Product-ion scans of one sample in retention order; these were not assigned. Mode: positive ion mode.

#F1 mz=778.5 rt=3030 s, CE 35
high: 236.0 300.1 331.5 359.5 500.5 574.5 596.3 617.7 665.4 682.8 718.0 741.0 743.5 759.6
mid: 282.9 376.0 581.2 669.6

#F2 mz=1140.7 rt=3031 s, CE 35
high: 1081.6 1082.7
mid: 1083.7 1121.6 1122.7 1123.8
low: 1010.5 1053.7 1054.8 1084.8

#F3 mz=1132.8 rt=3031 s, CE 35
high: 1101.4
low: 665.5 1083.7

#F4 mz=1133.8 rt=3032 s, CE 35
high: 1101.5 1102.6
low: 1043.5

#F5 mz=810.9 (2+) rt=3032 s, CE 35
high: 680.1 736.6
mid: 666.1 681.2 722.7 737.5 788.4 1164.6 1165.5 1221.5
low: 727.7 787.7 793.7 994.4 1065.5 1066.7 1166.6 1222.5

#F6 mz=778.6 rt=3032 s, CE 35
high: 500.4 573.4 575.6
mid: 265.2 282.2 387.6 444.8 468.2 532.5 592.6 666.4 667.5 696.9 719.8 724.2 728.6 746.1 758.7

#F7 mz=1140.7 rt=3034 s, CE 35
high: 1081.6 1082.7
mid: 1083.6 1121.7 1122.7 1123.7
low: 1010.5 1011.6 1053.8 1084.5

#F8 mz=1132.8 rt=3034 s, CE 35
high: 1101.5
low: 1043.5 1102.5

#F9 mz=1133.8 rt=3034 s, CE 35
high: 1101.5 1102.6

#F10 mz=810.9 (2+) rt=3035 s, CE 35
high: 680.1 736.6
mid: 666.2 722.7 737.5 788.1 1164.6
low: 681.0 727.7 789.0 794.5 994.5 1065.6 1066.6 1165.5 1166.7 1221.6 1222.5

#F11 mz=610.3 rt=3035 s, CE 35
high: 397.3 448.3
mid: 195.1 365.2 368.2 398.4 436.2 449.3 577.3
low: 174.2 224.3 236.3 366.4 395.4 399.3 434.2 450.3 578.4

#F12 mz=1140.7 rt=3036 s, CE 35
high: 1081.6 1082.7
mid: 1083.7 1121.7 1122.7
low: 1010.6 1054.7 1084.7 1123.7

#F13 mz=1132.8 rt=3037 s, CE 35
high: 1101.5
low: 665.4 1043.5 1102.7

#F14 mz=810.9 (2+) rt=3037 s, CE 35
high: 736.6
mid: 666.1 679.9 680.5 722.7 737.6 788.1 1164.7 1165.6
low: 681.3 728.2 789.1 793.9 994.6 1065.5 1066.6 1221.6 1222.6

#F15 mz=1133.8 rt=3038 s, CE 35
high: 1101.5 1102.5

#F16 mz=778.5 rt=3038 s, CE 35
high: 500.3 553.5 575.4 709.2 744.9
mid: 317.4 334.1 448.4 463.4 527.1 583.8 599.3 633.4 667.8 718.5 742.9 758.9 759.7

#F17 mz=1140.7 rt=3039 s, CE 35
high: 1081.6 1082.7 1121.7
mid: 1083.7 1122.7
low: 1010.5 1053.7 1084.8 1123.8

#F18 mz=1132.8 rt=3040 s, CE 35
high: 1101.4
low: 665.3 1043.6 1102.6

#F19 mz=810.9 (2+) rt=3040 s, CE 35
high: 679.8 680.5 736.4 737.1
mid: 666.1 722.7 788.2 793.7 1065.6 1164.5 1165.7 1221.6
low: 727.8 738.0 792.9 994.5 1066.5 1222.6

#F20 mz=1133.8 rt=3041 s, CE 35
high: 1101.5 1102.6
low: 1044.4

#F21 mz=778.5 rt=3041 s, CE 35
high: 309.5 361.0 573.4 576.6 610.3 636.4 741.5 742.2
mid: 235.2 279.8 283.6 479.2 492.3 585.1 649.4 651.6 699.8 711.4

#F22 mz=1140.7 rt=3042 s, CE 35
high: 1081.6 1082.7
mid: 1083.7 1121.7 1122.7
low: 1010.5 1053.6 1084.7 1123.7 1124.7

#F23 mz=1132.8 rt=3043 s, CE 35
high: 1101.4
low: 665.3 1043.5 1102.4

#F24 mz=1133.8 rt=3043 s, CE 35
high: 1101.5 1102.6

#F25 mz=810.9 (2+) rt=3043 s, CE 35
high: 736.7
mid: 666.1 679.8 680.5 737.6 787.9 1164.6 1165.6
low: 667.0 722.4 723.2 788.6 792.9 793.8 994.6 1065.6 1066.6 1221.7

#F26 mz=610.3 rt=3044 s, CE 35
high: 397.3 448.3
mid: 195.2 365.3 368.2 398.4 436.2 449.3 577.4
low: 174.1 236.2 366.3 395.4 396.6 434.3 578.4 579.5 592.4

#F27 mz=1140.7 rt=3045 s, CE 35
high: 1081.7 1082.7
mid: 1083.7 1121.7 1122.7
low: 1010.6 1084.8 1123.7 1124.8

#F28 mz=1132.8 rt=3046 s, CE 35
high: 1101.5
low: 665.4 1043.4 1102.6

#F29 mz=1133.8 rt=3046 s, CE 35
high: 1101.5 1102.5
low: 1043.7

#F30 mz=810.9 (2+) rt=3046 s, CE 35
high: 736.6
mid: 666.1 679.9 680.6 722.7 737.6 788.7 1164.6
low: 723.6 727.9 788.0 793.3 1065.6 1066.6 1165.6 1166.7 1221.7 1222.8

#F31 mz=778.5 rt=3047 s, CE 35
high: 431.5 575.6 615.6 727.4 730.6
mid: 281.3 293.4 308.4 408.5 500.2 515.9 599.6 632.6 650.7 653.7 705.8 716.1 759.6

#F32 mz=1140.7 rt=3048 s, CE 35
high: 1081.6 1082.7
mid: 1083.7 1121.7 1122.7
low: 1010.6 1053.8 1084.8 1112.7 1123.8

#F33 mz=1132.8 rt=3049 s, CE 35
high: 1101.5
low: 1043.4 1102.5

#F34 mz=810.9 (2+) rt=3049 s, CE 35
high: 680.1 736.4 737.1
mid: 666.1 681.0 722.3 727.7 787.9 788.5 1065.5 1164.7 1165.6 1221.6
low: 723.1 738.1 994.6 1066.6 1222.7

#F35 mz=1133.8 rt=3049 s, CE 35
high: 1101.5 1102.5
low: 1044.5

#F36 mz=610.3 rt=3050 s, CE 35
high: 397.3 448.3
mid: 195.2 365.3 368.2 398.3 436.1 449.3 577.2
low: 236.2 366.3 395.3 396.4 399.4 434.2 437.3 450.2 578.4

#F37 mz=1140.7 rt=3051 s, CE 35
high: 1081.7 1082.7
mid: 1083.7 1121.7 1122.7
low: 1010.7 1053.8 1084.6 1123.6

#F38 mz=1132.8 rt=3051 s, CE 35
high: 1101.5
low: 665.2 1043.5

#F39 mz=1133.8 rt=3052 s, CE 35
high: 1101.5 1102.6

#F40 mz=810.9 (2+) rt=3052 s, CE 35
high: 680.5 736.7
mid: 666.2 679.8 722.7 737.5 788.1 1164.6 1221.6
low: 728.2 789.1 794.0 994.5 1065.5 1066.7 1165.7 1166.8 1222.5

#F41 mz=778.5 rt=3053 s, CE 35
high: 221.3 266.0 430.3 446.6 505.0 517.3 518.5 543.6 558.7 563.4 575.7 583.5 595.6 615.7 645.4 650.6 698.7 754.7

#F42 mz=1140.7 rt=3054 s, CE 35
high: 1081.7 1082.7
mid: 1083.7 1121.7 1122.7
low: 1010.6 1053.7 1054.7 1084.7 1123.8 1124.7

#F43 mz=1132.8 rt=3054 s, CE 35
high: 1101.4
low: 1043.3 1102.5

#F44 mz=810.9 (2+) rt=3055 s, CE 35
high: 680.1 736.7
mid: 666.5 681.0 737.5 788.1 1164.5
low: 665.8 722.4 723.3 793.4 994.4 1065.6 1066.6 1165.5 1166.6 1221.6 1222.7

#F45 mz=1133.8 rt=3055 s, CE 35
high: 1101.5 1102.6

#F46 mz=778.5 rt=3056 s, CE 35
high: 328.2 333.4 436.7 502.2 595.5 617.7 637.7 653.3 662.9 721.5 729.3 729.9
mid: 416.0 460.7 518.7 583.4 707.1 759.2

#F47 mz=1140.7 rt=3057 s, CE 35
high: 1081.6 1082.7 1121.7
mid: 1083.7 1122.7
low: 1010.6 1084.7 1123.8

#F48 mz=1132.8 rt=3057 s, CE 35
high: 1101.5
low: 665.2 1043.4 1102.6

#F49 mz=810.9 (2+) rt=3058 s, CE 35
high: 680.6 736.7
mid: 679.8 722.7 737.5 788.2 1164.7
low: 665.9 666.5 727.8 793.1 794.0 994.6 1065.5 1066.7 1165.7 1221.7 1222.6

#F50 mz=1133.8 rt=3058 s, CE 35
high: 1101.5 1102.5
low: 1043.6 1100.9

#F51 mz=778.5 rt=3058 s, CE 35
high: 500.3 573.7 577.5 584.8 741.5 762.6
mid: 499.2 503.2 530.2 575.3 599.4 657.6 663.7 708.9 724.0 730.7 733.5 760.8

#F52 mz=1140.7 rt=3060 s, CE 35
high: 1081.6 1082.7
mid: 1083.6 1121.7 1122.7
low: 1010.6 1011.7 1053.6 1084.7 1111.6 1123.7

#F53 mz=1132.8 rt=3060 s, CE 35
high: 1101.5
low: 1102.7

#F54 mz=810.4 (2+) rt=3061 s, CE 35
high: 680.1 736.4 737.1
mid: 666.2 681.0 722.7 727.8 738.0 788.7 793.1 794.1 1066.6 1164.6 1165.5 1221.6
low: 1065.6 1166.5 1222.7

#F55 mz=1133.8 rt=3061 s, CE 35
high: 1101.5 1102.5

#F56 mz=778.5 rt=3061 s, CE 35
high: 281.2 331.3 371.3 465.6 500.5 540.5 548.8 574.7 575.6 581.6 599.6 704.2 718.2 760.8
mid: 617.4 707.5 719.1 728.2

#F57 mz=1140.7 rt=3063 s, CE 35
high: 1081.7 1082.7
mid: 1083.8 1121.7 1122.7
low: 1010.6 1053.7 1084.7 1123.7

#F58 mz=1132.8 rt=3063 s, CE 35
high: 1101.5
low: 665.4 1043.2 1102.4

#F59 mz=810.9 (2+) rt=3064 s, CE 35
high: 680.6 736.6
mid: 666.3 679.8 722.6 727.8 737.7 1065.6 1164.6 1165.7 1222.8
low: 308.3 723.5 787.9 788.5 789.1 994.6 1221.6

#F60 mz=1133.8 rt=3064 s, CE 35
high: 1101.5 1102.5

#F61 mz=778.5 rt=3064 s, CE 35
high: 251.0 282.5 329.0 431.1 531.0 548.1 572.1 573.7 575.3 599.7 636.6 666.6 729.6 741.2 742.4 758.7 759.7
mid: 624.8

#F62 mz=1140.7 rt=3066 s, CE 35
high: 1081.7 1082.7
mid: 1083.6 1121.7 1122.7
low: 1010.6 1053.7 1084.7 1123.7

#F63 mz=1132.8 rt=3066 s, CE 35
high: 1101.4
low: 665.3 1043.4 1102.5

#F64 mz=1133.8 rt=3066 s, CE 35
high: 1101.5 1102.5
low: 1043.4

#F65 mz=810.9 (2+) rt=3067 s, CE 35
high: 680.1 736.4 737.1
mid: 666.1 681.2 722.7 738.1 788.3 793.3 1065.6 1164.6 1165.7 1221.6 1222.6
low: 439.4 667.1 727.6 994.6

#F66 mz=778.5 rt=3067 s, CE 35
high: 446.5 599.5 667.6 684.5 695.6 719.8 745.5 759.5 761.9
mid: 367.7 380.1 479.7 519.6 575.0 615.9 618.7 653.4 706.6

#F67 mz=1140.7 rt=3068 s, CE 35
high: 1081.6 1082.7
mid: 1083.7 1121.7 1122.7
low: 1010.6 1011.6 1053.7 1084.8 1123.7

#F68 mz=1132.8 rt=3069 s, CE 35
high: 1101.4
low: 665.4 1043.5

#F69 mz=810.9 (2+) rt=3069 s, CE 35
high: 680.1 736.4 737.1
mid: 666.2 681.0 722.2 723.0 787.9 788.7 793.3 1065.4 1066.6 1164.6 1165.5 1166.8 1221.6 1222.7
low: 723.7

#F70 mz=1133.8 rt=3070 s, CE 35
high: 1101.5 1102.5
low: 1044.5

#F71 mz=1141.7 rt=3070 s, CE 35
high: 1081.7 1082.7
mid: 1083.7 1121.7 1122.7 1123.7
low: 1010.6 1053.6 1084.7 1111.7

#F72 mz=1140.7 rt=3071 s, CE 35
high: 1081.6 1082.7 1121.7
mid: 1083.7 1122.7
low: 1010.5 1011.7 1053.6 1084.8 1123.7

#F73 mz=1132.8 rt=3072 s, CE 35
high: 1101.5
low: 665.3 1102.6

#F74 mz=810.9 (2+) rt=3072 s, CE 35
high: 680.1 736.6
mid: 666.1 681.1 722.6 737.5 788.7 1164.6 1165.7 1221.6
low: 727.8 738.2 787.9 793.7 1065.4 1066.4 1166.7 1222.5

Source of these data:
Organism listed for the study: Solanum melongena
MS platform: LTQ-FT (Thermo Fisher Scientific)
Sample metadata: tissue: flesh of fruit; organism: Solanum melongena; cultivar: Senryounigou
Study: Comparison of metabolites among eggplant fruit tissues
